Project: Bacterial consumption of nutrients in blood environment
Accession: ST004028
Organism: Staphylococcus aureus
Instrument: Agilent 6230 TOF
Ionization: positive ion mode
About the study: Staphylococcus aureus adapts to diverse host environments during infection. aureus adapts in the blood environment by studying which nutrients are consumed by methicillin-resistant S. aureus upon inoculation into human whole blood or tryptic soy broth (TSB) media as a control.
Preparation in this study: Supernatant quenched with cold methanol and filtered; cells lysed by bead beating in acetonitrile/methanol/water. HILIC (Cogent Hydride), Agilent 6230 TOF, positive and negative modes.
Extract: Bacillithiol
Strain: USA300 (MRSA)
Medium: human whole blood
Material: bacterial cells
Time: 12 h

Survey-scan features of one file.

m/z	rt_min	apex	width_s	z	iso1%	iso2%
254.110	17.58	7.8e3	6	-	-	-
223.097	17.60	1.9e4	22	-	-	-
182.097	17.60	1.8e4	15	-	-	-
113.047	17.60	1.1e4	50	-	-	-
200.007	17.61	2.2e4	96	-	-	-
232.104	17.61	1.7e4	97	-	-	-
115.081	17.61	1.4e4	42	-	-	-
200.052	17.61	1.4e4	7	-	-	-
133.559	17.61	8.0e3	187	-	-	-
297.124	17.61	7.7e3	7	-	-	-
272.098	17.63	1.2e4	24	-	-	-
249.098	17.66	1.5e4	28	-	-	-
272.967	17.66	1.0e4	113	-	-	-
273.082	17.66	1.0e4	17	-	-	-
293.109	17.70	1.9e4	140	-	-	-
281.119	17.70	1.1e4	29	-	-	-
277.100	17.70	1.0e4	15	-	-	-
276.991	17.70	9.1e3	52	-	-	-
285.109	17.71	1.6e4	92	-	-	-
212.100	17.71	9.3e3	55	-	-	-
352.955	17.71	8.5e3	9	-	-	-
209.185	17.71	7.7e3	17	-	-	-
188.060	17.73	1.7e4	109	-	-	-
172.087	17.73	9.7e3	5	-	-	-
316.977	17.73	9.1e3	34	-	-	-
337.054	17.75	1.3e4	130	-	-	-
182.093	17.78	1.8e4	9	-	-	-
262.093	17.78	1.4e4	18	-	-	-
142.070	17.78	1.1e4	37	-	-	-
216.079	17.78	9.5e3	10	-	-	-
236.100	17.78	9.4e3	9	-	-	-
171.084	17.80	1.7e4	42	-	-	-
322.191	17.80	1.6e4	12	-	-	-
327.142	17.80	7.8e3	22	-	-	-
266.106	17.80	7.7e3	4	-	-	-
278.208	17.81	1.7e4	11	-	-	-
270.114	17.81	1.3e4	48	-	-	-
297.132	17.81	8.0e3	11	-	-	-
234.112	17.83	1.1e4	15	-	-	-
178.121	17.83	9.8e3	27	-	-	-
327.112	17.83	8.0e3	13	-	-	-
362.983	17.83	7.7e3	5	-	-	-
273.084	17.86	1.1e4	15	-	-	-
277.105	17.86	1.0e4	13	-	-	-
295.148	17.88	1.8e4	15	1	32	-
173.069	17.90	4.2e4	29	-	-	-
68.995	17.90	1.5e4	367	-	-	-
235.099	17.90	1.4e4	16	-	-	-
270.117	17.90	1.1e4	32	-	-	-
272.100	17.90	1.1e4	15	-	-	-
233.071	17.91	1.8e4	10	-	-	-
241.089	17.93	3.6e4	46	-	-	-
235.103	17.93	1.4e4	14	-	-	-
299.093	17.93	8.3e3	33	-	-	-
293.172	17.95	1.3e4	21	-	-	-
154.070	17.95	8.3e3	74	-	-	-
142.070	17.96	1.0e4	20	-	-	-
199.127	17.96	8.2e3	16	-	-	-
254.104	18.00	9.1e3	13	-	-	-
266.105	18.00	7.7e3	18	-	-	-
322.185	18.01	1.6e4	80	-	-	-
185.597	18.01	9.9e3	7	-	-	-
216.083	18.01	9.4e3	33	-	-	-
224.103	18.01	8.3e3	29	-	-	-
249.103	18.03	1.8e4	35	-	-	-
132.082	18.05	2.8e4	53	-	-	-
262.095	18.05	1.4e4	5	-	-	-
234.112	18.05	1.3e4	17	-	-	-
315.029	18.05	1.2e4	64	-	-	-
276.090	18.05	1.0e4	28	-	-	-
251.123	18.06	3.0e4	10	-	-	-
362.977	18.06	8.0e3	7	-	-	-
232.106	18.08	1.5e4	17	-	-	-
280.173	18.08	1.2e4	27	-	-	-
291.102	18.08	9.6e3	8	-	-	-
297.137	18.08	8.7e3	5	-	-	-
200.018	18.10	2.1e4	9	-	-	-
309.134	18.10	1.1e4	8	-	-	-
158.010	18.11	1.0e4	117	-	-	-
307.116	18.13	1.7e4	372	-	-	-
321.028	18.13	9.2e3	67	-	-	-
171.089	18.15	1.9e4	9	-	-	-
178.124	18.16	9.2e3	9	-	-	-
276.088	18.18	9.6e3	12	-	-	-
212.101	18.18	9.2e3	33	-	-	-
272.102	18.20	9.7e3	7	-	-	-
170.074	18.21	1.5e4	183	-	-	-
291.100	18.21	1.0e4	15	-	-	-
302.972	18.25	1.1e4	93	-	-	-
279.103	18.26	1.2e4	14	-	-	-
175.031	18.26	9.3e3	10	-	-	-
185.597	18.28	1.1e4	10	-	-	-
147.001	18.28	9.4e3	82	-	-	-
219.056	18.30	9.4e3	49	-	-	-
104.060	18.30	8.8e3	27	-	-	-
293.122	18.31	1.8e4	33	-	-	-
142.067	18.31	1.2e4	18	-	-	-
277.103	18.31	1.1e4	26	-	-	-
240.124	18.31	9.8e3	25	-	-	-
293.129	18.33	1.6e4	8	-	-	-
272.098	18.35	1.1e4	20	-	-	-
172.088	18.35	1.1e4	32	-	-	-
313.156	18.35	9.6e3	64	-	-	-
158.013	18.35	8.5e3	14	-	-	-
171.087	18.36	1.9e4	40	-	-	-
224.105	18.36	8.5e3	53	-	-	-
182.096	18.38	1.9e4	21	-	-	-
322.189	18.38	1.6e4	5	-	-	-
115.080	18.38	1.4e4	8	-	-	-
285.110	18.40	1.5e4	15	-	-	-
293.172	18.40	1.3e4	8	-	-	-
266.108	18.40	8.2e3	20	-	-	-
329.157	18.40	8.2e3	49	-	-	-
189.062	18.41	8.8e3	11	-	-	-
293.116	18.43	1.8e4	8	-	-	-
232.104	18.43	1.5e4	37	-	-	-
254.109	18.43	8.5e3	10	-	-	-
173.077	18.45	4.1e4	15	-	-	-
134.085	18.46	2.3e4	416	-	-	-
199.127	18.46	7.9e3	15	-	-	-
195.098	18.50	4.0e4	27	-	-	-
316.977	18.50	8.1e3	25	-	-	-
285.114	18.51	1.6e4	11	-	-	-
235.101	18.51	1.6e4	38	-	-	-
246.123	18.51	1.4e4	138	-	-	-
313.996	18.51	1.2e4	32	-	-	-
276.092	18.51	9.5e3	11	-	-	-
196.097	18.53	1.4e4	10	-	-	-
165.005	18.55	8.1e3	57	-	-	-
178.119	18.56	9.7e3	11	-	-	-
240.125	18.56	9.6e3	7	-	-	-
281.122	18.58	1.1e4	26	-	-	-
149.578	18.58	1.1e4	225	-	-	-
262.093	18.60	1.3e4	72	-	-	-
279.107	18.60	1.3e4	15	-	-	-
327.121	18.60	9.1e3	15	-	-	-
312.150	18.60	8.7e3	64	-	-	-
115.045	18.61	3.5e4	166	-	-	-
215.114	18.61	2.4e4	88	-	-	-
248.081	18.61	1.3e4	10	-	-	-
313.155	18.61	1.0e4	21	-	-	-
132.082	18.63	2.7e4	30	-	-	-
277.107	18.63	1.0e4	12	-	-	-
263.090	18.65	2.0e4	90	-	-	-
182.099	18.65	2.0e4	12	-	-	-
196.094	18.65	1.5e4	142	-	-	-
310.204	18.66	1.6e4	302	-	-	-
280.172	18.66	1.2e4	18	-	-	-
189.059	18.66	9.4e3	12	-	-	-
199.127	18.66	8.4e3	28	-	-	-
233.074	18.68	1.8e4	42	-	-	-
305.113	18.68	1.2e4	139	-	-	-
142.070	18.68	1.1e4	9	-	-	-
212.104	18.68	8.8e3	23	-	-	-
252.991	18.70	8.7e3	23	-	-	-
216.086	18.73	9.4e3	20	-	-	-
173.031	18.75	3.0e4	48	-	-	-
76.039	18.75	2.0e4	16	-	-	-
272.099	18.75	1.1e4	31	-	-	-
266.104	18.75	7.7e3	9	-	-	-
172.031	18.76	1.5e4	83	-	-	-
182.098	18.78	1.9e4	7	-	-	-
307.115	18.78	1.5e4	15	-	-	-
192.069	18.78	1.4e4	17	-	-	-
204.545	18.78	7.7e3	96	-	-	-
200.054	18.80	1.4e4	6	-	-	-
173.069	18.81	4.3e4	28	-	-	-
249.106	18.81	2.1e4	49	-	-	-
297.147	18.81	1.1e4	12	-	-	-
276.091	18.81	9.4e3	14	-	-	-
285.114	18.83	1.6e4	11	-	-	-
270.114	18.83	1.4e4	105	-	-	-
142.069	18.83	1.2e4	38	-	-	-
273.081	18.83	1.0e4	9	-	-	-
147.001	18.83	8.9e3	35	-	-	-
171.089	18.86	2.1e4	33	-	-	-
313.160	18.88	1.0e4	11	-	-	-
195.100	18.90	3.7e4	29	-	-	-
115.081	18.90	1.3e4	14	-	-	-
92.066	18.91	1.5e4	56	-	-	-
206.657	18.91	1.2e4	132	-	-	-
266.110	18.91	8.0e3	11	-	-	-
219.057	18.93	1.0e4	57	-	-	-
256.111	18.93	8.3e3	13	-	-	-
232.106	18.95	1.7e4	34	-	-	-
216.082	18.95	9.3e3	27	-	-	-
206.155	18.96	4.5e4	205	-	-	-
221.113	18.96	3.0e4	131	-	-	-
254.110	18.96	9.6e3	27	-	-	-
182.099	18.98	2.1e4	18	-	-	-
104.105	19.00	1.4e4	123	-	-	-
279.112	19.00	1.4e4	27	-	-	-
248.088	19.00	1.4e4	9	-	-	-
302.973	19.00	1.1e4	50	-	-	-
394.993	19.01	9.9e3	152	-	-	-
212.102	19.01	9.8e3	109	-	-	-
154.069	19.01	8.0e3	22	-	-	-
293.124	19.03	1.9e4	15	-	-	-
315.026	19.03	1.2e4	12	-	-	-
327.128	19.03	1.1e4	9	-	-	-
